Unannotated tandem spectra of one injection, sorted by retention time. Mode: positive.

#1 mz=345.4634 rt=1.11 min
strong (>30%): 295.1545 313.1545 327.1826
medium (5-30%): 187.1452 189.1456 191.1180 201.1180 203.1570 205.1071 211.0875 225.0381 235.1294 237.1222 239.1411 253.0888 267.1827 271.1485 277.1601 285.1095 296.1765 309.2025 314.1509 328.1744
weak (<5%): 133.0752 145.1159 147.0887 149.1364 157.0496 159.0396 185.1043 190.0686 213.1550 251.1249 263.0606 278.1797 325.0505

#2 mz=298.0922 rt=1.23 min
strong (>30%): 136.0448
medium (5-30%): 135.0806 137.0570 145.0066 162.9827 167.1156 179.9800 235.9728 238.0079 252.1101 254.1403 256.1760 260.0546 265.0229 265.9377 266.9771 267.9279 272.9279 276.2217 278.0636 279.0789 279.2904 279.7612 280.0800
weak (<5%): 173.9906 209.0256 213.1702 228.0218 250.0350 258.0994 269.0468 270.0548 270.9749 271.9131 281.0147 296.1345

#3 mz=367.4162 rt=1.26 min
strong (>30%): 177.0170
medium (5-30%): 177.9922 229.1024 305.9025 313.1766 320.8860 335.1116 336.1599 347.2575 348.1445 348.9485 350.0701
weak (<5%): 172.0530 205.0218 213.1393 228.9011 236.0025 283.0216 302.0694 302.9694 305.1716 308.2930 311.0206 312.0842 319.7726 321.8029 322.9891 327.0754 332.1840 335.8358 347.0165 349.2094 364.4281

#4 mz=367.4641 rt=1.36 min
strong (>30%): 177.0096
medium (5-30%): 178.0029 228.9484 334.0476 334.9349 336.0432 348.1058 349.0597 350.1181
weak (<5%): 191.9843 205.0295 215.0852 250.9529 278.0843 292.9641 305.9015 306.8927 307.9213 311.3018 320.8899 330.1999 331.1218 334.2433 337.0497 344.8409 347.1661 362.9910

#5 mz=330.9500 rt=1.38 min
strong (>30%): 295.1688 299.9796 313.1790
medium (5-30%): 187.1337 189.1434 237.2276 255.0951 277.1249 293.1754 300.9273 311.1594 312.0840 314.0740
weak (<5%): 109.1408 119.1402 147.0322 163.1151 185.0797 191.1204 201.0881 204.9771 211.0441 219.0721 221.0605 239.0359 247.0219 252.1190 253.1797 267.0547 269.1040 270.0796 273.1257 275.2080 285.1631 286.9509 294.0167

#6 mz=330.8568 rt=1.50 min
strong (>30%): 295.1232 313.1538
medium (5-30%): 160.9805 187.1824 189.0665 191.1445 201.1297 217.1461 221.0622 237.0616 253.1576 269.0907 271.0276 273.0839 275.1480 285.1086 287.0582 293.1228 299.8499 311.1863 311.9956 312.1833 314.1089
weak (<5%): 109.0728 149.1443 203.1378 214.0684 219.1782 234.9968 247.0316 257.1437 267.1675 277.2585 284.2268 294.1544 301.0092

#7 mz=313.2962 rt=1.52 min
strong (>30%): 123.1192 150.0178 257.2074 267.1143 277.0802 293.1282 293.9666 295.0728 296.0878
medium (5-30%): 109.0473 111.1091 135.0511 137.1422 144.9800 147.1272 149.0276 153.9495 172.9681 201.0844 210.0541 219.1931 221.1354 235.0217 237.1219 239.1520 241.1489 256.1714 264.0843 268.0291 271.0633 280.1249 284.0739 290.2119 291.0348 294.3320 299.9112

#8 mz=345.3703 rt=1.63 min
strong (>30%): 295.1616 313.1735 327.1884
medium (5-30%): 123.1089 187.1140 189.1662 191.1219 201.1497 203.1231 235.1400 237.1049 251.1293 253.1272 267.1968 271.1756 277.1820 285.1473 289.1001 296.1784 309.2016 314.1993 328.1741
weak (<5%): 121.0402 133.0850 147.0868 155.0303 163.1167 175.1394 177.1711 185.1244 199.1029 202.1446 205.0668 239.1504 284.1415 287.2079

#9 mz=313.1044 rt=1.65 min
strong (>30%): 150.0439 257.1975 293.1018 295.1333 296.0184
medium (5-30%): 108.1447 123.0613 134.9793 137.0697 149.1740 150.9881 161.1070 169.1478 171.1048 185.1423 190.9765 201.1145 207.0266 216.0129 225.0987 229.0764 236.0253 237.1130 239.1756 250.9593 251.8970 255.0958 267.2126 269.9924 279.0509 280.1029 281.1201 282.0401 288.7726 294.0415 297.1118

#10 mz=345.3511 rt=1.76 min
strong (>30%): 295.1554 313.1861 327.1903
medium (5-30%): 145.0967 161.0551 175.1053 187.1164 189.1327 191.1489 201.1273 203.0849 205.0868 211.0982 225.1124 235.0775 237.2215 239.0864 253.1073 267.2009 271.2000 277.1754 285.1555 296.1916 314.1685 328.2102
weak (<5%): 123.1306 135.0782 149.1684 155.0420 157.0502 159.0959 185.0654 190.1586 197.0598 249.1010 269.1835

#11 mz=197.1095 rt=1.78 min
strong (>30%): 116.9301 135.0982 154.8665 164.0339 167.1460 176.9525 177.1751 177.9986 179.0620
medium (5-30%): 108.9701 109.9877 169.0254 180.0730
weak (<5%): 163.1099

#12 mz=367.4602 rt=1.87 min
strong (>30%): 177.0255
medium (5-30%): 178.0099 187.0795 198.9519 213.1777 274.2408 289.0556 306.8613 308.0087 309.2428 320.0294 330.9334 331.9557 335.0766 335.9387 338.2756 341.0325 347.7766 348.0552 348.2207 349.1362 350.0360 351.8032 365.7432
weak (<5%): 133.1155 211.9596 212.2700 304.1356 306.0131 311.0170 330.0870 333.1653 334.0686 337.9982 342.3758 350.8535

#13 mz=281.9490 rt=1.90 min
strong (>30%): 179.9972 247.2079 249.0311 261.9449 263.0821 264.1413 265.2051
medium (5-30%): 109.0980 121.0518 125.1213 134.0856 135.0151 137.0381 147.1506 149.1410 150.0693 153.0630 162.0375 163.1211 166.9498 175.0717 177.1781 183.0821 191.0677 197.0629 205.1041 206.0277 208.1242 212.2367 219.0910 219.9867 221.0622 233.7584 244.9452 245.1772 262.2076

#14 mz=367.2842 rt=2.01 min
strong (>30%): 176.9640
medium (5-30%): 178.0294 306.9890 320.0309 328.1059 329.2222 335.1109 347.1566 348.1128 349.1962 350.0685
weak (<5%): 116.0218 159.1516 163.1419 189.0530 191.8657 213.1353 229.8709 231.9819 232.9533 284.0135 289.1027 307.3116 307.9463 311.0317 322.0696 325.1495 326.1823 330.1744 333.0531 336.0256 340.0853 345.2719 348.2742 351.0219 352.0511

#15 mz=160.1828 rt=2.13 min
strong (>30%): 114.0219 114.9760 141.9238
medium (5-30%): 132.9583 142.9981 148.9281

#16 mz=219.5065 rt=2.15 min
strong (>30%): 160.0211
medium (5-30%): 201.0493 202.0180
weak (<5%): 161.0425 177.1240 200.1147

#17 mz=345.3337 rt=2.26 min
strong (>30%): 295.1336 313.1528 327.1734
medium (5-30%): 145.0687 161.1065 187.1093 189.1511 191.1066 201.1309 203.1385 205.1574 235.1427 237.0366 239.1233 253.0923 257.0662 267.0931 271.1520 277.1371 285.2325 296.1912 309.2745 314.1769 328.1469
weak (<5%): 109.1340 121.1393 123.0266 147.1889 157.0518 167.1852 173.1293 213.1328 225.0573 251.1814 263.1826 267.2495

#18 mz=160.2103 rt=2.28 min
strong (>30%): 114.9907 141.0591 141.8681 147.9904
medium (5-30%): 116.8964 125.9593 157.9861

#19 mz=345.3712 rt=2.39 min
strong (>30%): 295.1597 313.1713 327.1847
medium (5-30%): 109.1036 121.1417 147.1284 185.0927 187.1103 189.1245 191.1459 201.2356 203.1076 205.1257 225.0844 235.0791 237.1019 239.0931 253.1155 267.1052 277.1370 285.1226 289.1373 296.1838 299.1891 309.1645 314.1318 325.1809 328.1783
weak (<5%): 123.0302 145.1084 155.0418 159.0869 195.0567 211.0157 263.1140 271.1468

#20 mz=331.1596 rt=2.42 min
strong (>30%): 313.2018
medium (5-30%): 187.1327 189.1570 295.1533 296.1813 311.1514 312.1400 314.1502
weak (<5%): 145.0484 156.0776 168.9999 191.1694 195.9728 201.1721 203.1756 215.0407 221.0947 222.0434 233.0798 235.1874 253.1625 267.1575 275.0760 283.0222 293.2556 294.0720 300.0085 300.9892

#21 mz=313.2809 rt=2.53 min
strong (>30%): 239.1722 257.1954 294.0298 295.1601
medium (5-30%): 109.0459 113.1329 123.0835 137.1473 151.0219 161.0656 162.0217 167.0531 171.0706 176.9573 191.1154 197.0013 199.0236 201.1315 203.1791 205.0114 213.1051 221.0264 237.1682 241.0229 242.0521 245.0487 253.0999 267.0408 271.1589 271.9281 277.1323 280.0562 286.1168 293.2563 296.2100 310.7688

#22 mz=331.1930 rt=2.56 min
strong (>30%): 313.2073
medium (5-30%): 187.0367 189.1788 267.1008 277.1125 295.1801 311.1330 312.1419 314.1777
weak (<5%): 147.0686 161.0614 191.0904 192.1353 197.1046 201.1286 219.0581 221.0614 235.0564 237.1262 255.1426 271.0748 273.0987 285.1387 286.0076 293.0803 296.2214 300.0424

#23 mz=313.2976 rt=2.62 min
strong (>30%): 252.1087 252.9935 294.0717 295.1200 296.1924
medium (5-30%): 103.1262 107.0216 109.1003 121.1099 123.0887 130.1157 137.1199 139.0102 144.0534 148.9921 150.0208 151.1323 161.1752 177.0536 179.1781 181.9596 191.1038 208.0119 211.0534 212.0645 218.1003 225.0217 241.1509 257.2146 265.9209 267.0438 271.1154 277.1056 280.0637 293.0717 297.0205

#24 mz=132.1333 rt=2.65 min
strong (>30%): 111.9909 113.9710

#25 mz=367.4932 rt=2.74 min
strong (>30%): 177.0180
medium (5-30%): 177.9406 213.1191 229.0252 254.0435 256.9800 259.0433 276.9444 305.9776 310.8566 322.1019 328.8580 329.9250 331.0800 333.1291 344.0917 347.2405 348.1874 349.0149 349.2383 350.0461 351.1077 354.2936
weak (<5%): 122.0845 237.8967 241.1544 255.9595 289.1025 290.8970 296.7105 304.8884 310.0530 317.9910 324.7633 326.9010 336.1178

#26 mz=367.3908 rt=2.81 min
strong (>30%): 176.9971
medium (5-30%): 159.2092 207.8972 235.8376 237.9286 276.1780 281.0254 303.0074 306.0310 307.8464 314.0798 321.9354 323.0417 330.1819 330.9190 332.0891 340.9794 348.0755 348.8587 349.1200 349.9084 351.0063 360.6781
weak (<5%): 157.9906 182.1781 206.1523 218.0216 226.1156 280.0532 322.1435 329.8089 335.2469 335.9977 343.0861 345.3065 350.1689

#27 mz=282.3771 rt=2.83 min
strong (>30%): 149.1283 247.2417 263.1516 265.1411
medium (5-30%): 100.0247 107.0408 109.0493 114.0219 121.0745 123.0702 135.1161 139.0490 165.1656 167.1821 180.1695 181.1706 191.0725 197.1195 198.1604 205.0197 205.9940 207.0356 211.0884 219.1254 222.0668 225.1651 230.8967 235.0128 236.0023 245.2058 249.0733 249.9913 262.2837 264.0772 266.2478 279.9662

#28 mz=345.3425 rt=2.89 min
strong (>30%): 295.1479 313.1489 327.1751
medium (5-30%): 109.1456 159.0978 161.0710 187.1193 189.1466 191.1168 201.1288 203.1474 213.0641 235.0585 237.0809 253.1787 267.1461 277.1724 278.1436 285.1639 296.1686 309.1465 314.2548 325.2936 328.1236
weak (<5%): 121.1270 133.1119 145.1084 147.1057 155.0719 177.0681 197.0935 205.0509 225.0626 239.1568 268.2014 299.1116

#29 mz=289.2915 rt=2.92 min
strong (>30%): 211.0238 271.0259
medium (5-30%): 135.0454 164.9770 191.1948 195.0145 211.9652 214.0354 225.0777 227.1045 228.1051 231.1248 240.0182 241.0284 242.0193 243.0806 253.0151 255.1154 270.1162 271.9685 272.9554
weak (<5%): 133.0378 181.0135 189.1469 198.0882 207.1773 209.0353 219.1157 222.8656 229.0133 233.0604 233.2115 258.1579 260.9131 266.7727 273.7715

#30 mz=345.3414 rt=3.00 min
strong (>30%): 295.1476 313.1714 327.1778
medium (5-30%): 147.1058 149.0802 161.0595 185.1233 187.1113 189.1057 191.1765 201.1750 203.1209 205.0981 225.1442 235.1039 237.0793 239.1647 253.0851 267.1551 277.1931 285.1906 296.1836 314.1976 326.0944 328.1841
weak (<5%): 109.1317 159.1081 175.0388 183.0551 199.1258 257.1260 271.1815 278.1856 286.2004 289.1866 325.2116

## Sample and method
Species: Fungi
Instrument: amaZon X
Preparation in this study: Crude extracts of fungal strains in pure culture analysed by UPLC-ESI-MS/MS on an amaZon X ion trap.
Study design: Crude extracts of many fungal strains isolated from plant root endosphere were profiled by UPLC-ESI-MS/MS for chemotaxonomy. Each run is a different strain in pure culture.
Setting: root endosphere isolate
Material: crude extract of pure fungal culture
Method: UPLC-ESI-MS/MS, amaZon X
Title: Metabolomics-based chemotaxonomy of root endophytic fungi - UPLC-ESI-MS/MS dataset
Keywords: Endophytes, Fungi
